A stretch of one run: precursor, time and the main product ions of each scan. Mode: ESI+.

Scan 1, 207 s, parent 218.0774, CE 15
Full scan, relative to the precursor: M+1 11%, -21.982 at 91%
+++, > 50 %: 93.0738 / 132.0545 / 136.9323 / 146.0746 / 149.9092 / 191.0737
++, 15–50 %: 71.9268 / 115.0579 / 120.0839 / 142.0676 / 177.1028 / 202.0776

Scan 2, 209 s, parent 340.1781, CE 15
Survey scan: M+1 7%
+++, > 50 %: 340.1760
++, 15–50 %: 96.9384 / 103.9174 / 118.8400 / 183.0997 / 185.0960 / 206.1086 / 213.8227 / 228.0751 / 248.1617 / 260.8029 / 281.1587 / 321.2519 / 333.0649

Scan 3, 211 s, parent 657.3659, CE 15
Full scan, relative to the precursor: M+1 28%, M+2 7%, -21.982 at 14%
+++, > 50 %: 657.3653
+, ≤ 15 %: 193.1286 / 362.1921 / 433.7174 / 509.3407 / 601.0951 / 643.3785

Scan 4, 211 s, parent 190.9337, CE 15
+++, > 50 %: 145.1039 / 149.0727
++, 15–50 %: 76.0269 / 88.9555 / 97.9653 / 103.0547 / 105.0725 / 109.9719 / 117.0315 / 121.0786 / 121.0875 / 132.9035 / 135.0455 / 184.9389

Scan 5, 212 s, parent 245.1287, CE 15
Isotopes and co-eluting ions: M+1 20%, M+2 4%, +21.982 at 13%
+++, > 50 %: 81.9504 / 105.0461 / 130.8855 / 132.9041 / 133.9157 / 143.9065 / 147.9161 / 159.0784 / 159.1521 / 168.9265 / 188.9359 / 193.1235 / 204.9212 / 204.9960

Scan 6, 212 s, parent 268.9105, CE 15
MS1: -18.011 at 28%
+++, > 50 %: 112.9599 / 127.9551 / 132.0108 / 137.0678 / 139.8607 / 139.9563 / 150.9160 / 153.8671 / 169.9252 / 184.9497 / 195.9250 / 210.8784 / 236.8343 / 248.9794

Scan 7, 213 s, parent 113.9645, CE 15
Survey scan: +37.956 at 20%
+++, > 50 %: 78.8979 / 86.0702 / 86.1103 / 94.0434 / 101.9418
++, 15–50 %: 58.0624 / 62.0797 / 70.9165 / 91.9117 / 96.8988 / 106.9857

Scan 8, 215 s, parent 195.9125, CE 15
+++, > 50 %: 71.9304 / 109.9701 / 110.9764 / 131.0606 / 138.9971 / 144.1710 / 152.0604
++, 15–50 %: 72.9339 / 72.9387 / 117.9380 / 138.9594 / 138.9676 / 148.0623 / 181.0385

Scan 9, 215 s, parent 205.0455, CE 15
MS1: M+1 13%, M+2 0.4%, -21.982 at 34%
+++, > 50 %: 132.9055 / 149.9068
++, 15–50 %: 76.0223 / 84.9603 / 99.9521 / 148.9186 / 150.9558 / 165.9201 / 167.9192
+, ≤ 15 %: 72.9366 / 98.9881 / 138.9652 / 151.9357 / 185.9274

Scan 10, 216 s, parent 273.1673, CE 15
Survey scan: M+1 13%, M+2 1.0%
+++, > 50 %: 273.1661
++, 15–50 %: 90.9922 / 146.9263 / 148.9113 / 182.9430 / 188.0356 / 191.9436 / 273.1713
+, ≤ 15 %: 117.0686 / 132.9060 / 145.8770 / 152.9145 / 189.0681 / 219.8491

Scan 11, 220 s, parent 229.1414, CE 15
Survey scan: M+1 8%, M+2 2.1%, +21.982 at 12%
+++, > 50 %: 132.9039
++, 15–50 %: 72.9376 / 102.1189 / 130.9019 / 140.1149 / 146.1004 / 150.9133 / 150.9185 / 151.0505 / 168.9293 / 173.9289
+, ≤ 15 %: 115.9644 / 149.9082 / 229.1400

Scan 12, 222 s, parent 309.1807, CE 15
+++, > 50 %: 209.8736
++, 15–50 %: 210.8740 / 227.8837 / 250.9004
+, ≤ 15 %: 122.0538 / 160.0806 / 192.8727 / 202.1075 / 207.8790 / 210.8827 / 211.8715 / 245.8985 / 251.8995 / 268.9069

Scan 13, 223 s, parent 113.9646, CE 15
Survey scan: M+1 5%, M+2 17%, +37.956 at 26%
+++, > 50 %: 87.0246
++, 15–50 %: 84.0006

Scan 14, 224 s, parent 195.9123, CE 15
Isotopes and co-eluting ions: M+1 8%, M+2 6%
+++, > 50 %: 112.9825 / 117.9333 / 138.9629 / 183.0818
++, 15–50 %: 73.9469 / 75.9347 / 80.9336 / 108.0528 / 113.9662 / 117.9613 / 138.8981 / 140.9592 / 157.8904 / 176.8966

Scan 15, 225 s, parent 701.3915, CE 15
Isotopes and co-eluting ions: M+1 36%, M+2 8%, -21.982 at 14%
+++, > 50 %: 701.3916
+, ≤ 15 %: 73.0356 / 129.1033 / 143.0460 / 191.2362 / 207.1010 / 230.0672 / 249.0127 / 276.7281 / 299.0390 / 359.8405 / 554.1875 / 674.3644 / 682.9552

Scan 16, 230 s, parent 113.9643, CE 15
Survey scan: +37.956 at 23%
+++, > 50 %: 90.6093

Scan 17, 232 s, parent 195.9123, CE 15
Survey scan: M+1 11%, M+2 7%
+++, > 50 %: 138.9542 / 156.9628 / 159.9533 / 175.0714
++, 15–50 %: 61.9608 / 107.9527 / 114.9641 / 132.9009 / 153.0689 / 154.1469 / 156.9813 / 187.9189

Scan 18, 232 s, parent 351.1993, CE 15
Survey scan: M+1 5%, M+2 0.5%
+++, > 50 %: 76.0243 / 141.0511 / 161.0026 / 165.1671 / 174.1269 / 199.0349 / 203.8844 / 229.8548 / 242.8331 / 248.8469 / 251.8728 / 343.6920 / 343.7083 / 349.1869

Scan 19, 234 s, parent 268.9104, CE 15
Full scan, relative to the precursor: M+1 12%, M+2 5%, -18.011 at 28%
+++, > 50 %: 132.9055 / 139.8635 / 148.9185 / 151.0041 / 154.8642 / 155.8584 / 167.9269 / 168.9294 / 192.8664 / 198.9271 / 210.8795 / 248.0439 / 252.9572 / 262.7218

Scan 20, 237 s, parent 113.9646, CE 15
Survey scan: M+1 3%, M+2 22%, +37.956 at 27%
+++, > 50 %: 90.0519 / 104.0412 / 104.0545 / 109.9076
++, 15–50 %: 76.0460 / 78.9487 / 90.0646 / 111.8399

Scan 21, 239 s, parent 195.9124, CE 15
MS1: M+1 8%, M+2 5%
+++, > 50 %: 72.9379 / 97.9652 / 131.9468 / 135.0410 / 138.9624
++, 15–50 %: 155.0273

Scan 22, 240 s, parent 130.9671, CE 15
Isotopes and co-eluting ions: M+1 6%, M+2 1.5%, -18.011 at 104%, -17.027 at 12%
+++, > 50 %: 106.0654 / 127.0101

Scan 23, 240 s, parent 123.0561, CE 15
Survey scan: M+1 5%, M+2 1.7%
+++, > 50 %: 123.0554
++, 15–50 %: 79.0545 / 80.0583 / 84.9617

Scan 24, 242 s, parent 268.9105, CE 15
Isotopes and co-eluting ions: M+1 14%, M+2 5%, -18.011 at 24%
+++, > 50 %: 101.1288 / 130.9766 / 134.9696 / 136.9718 / 150.9146 / 157.8787 / 157.8916 / 158.2001 / 171.9326 / 175.1618 / 198.9300 / 202.9694 / 210.0728 / 261.2597

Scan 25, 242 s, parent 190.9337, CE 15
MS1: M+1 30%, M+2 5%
+++, > 50 %: 89.9133 / 105.0701 / 116.9337 / 118.8368 / 131.9050 / 133.0773 / 134.9017 / 135.0645 / 138.1328 / 150.9163
++, 15–50 %: 107.9766 / 131.8991 / 132.9059 / 135.0460

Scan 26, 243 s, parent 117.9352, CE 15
+++, > 50 %: 93.3421

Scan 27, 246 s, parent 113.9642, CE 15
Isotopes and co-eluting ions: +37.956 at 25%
+++, > 50 %: 55.8230 / 102.8885

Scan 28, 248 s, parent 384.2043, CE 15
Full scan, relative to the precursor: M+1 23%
+++, > 50 %: 384.2040
+, ≤ 15 %: 139.8916 / 155.8613 / 174.0741 / 207.8834 / 227.8844 / 263.8311 / 268.8903 / 269.0017 / 305.2846 / 307.7680 / 327.1779 / 346.1844 / 349.8988

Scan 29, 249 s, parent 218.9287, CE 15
+++, > 50 %: 130.9413 / 131.0881 / 132.8983 / 145.1688 / 151.9214 / 170.9294 / 202.0737 / 204.0807
++, 15–50 %: 117.0599 / 134.0978 / 140.1638 / 140.9585 / 150.9109 / 155.8640

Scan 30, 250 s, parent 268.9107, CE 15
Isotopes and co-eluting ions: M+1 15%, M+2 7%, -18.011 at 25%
+++, > 50 %: 120.9515 / 130.9254 / 131.0771 / 132.9069 / 150.9143 / 174.0926 / 182.0652 / 187.0518 / 190.8754 / 191.8822 / 201.8864 / 206.8997
++, 15–50 %: 157.8945 / 173.8735

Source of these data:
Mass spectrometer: Waters SYNAPT G2-S
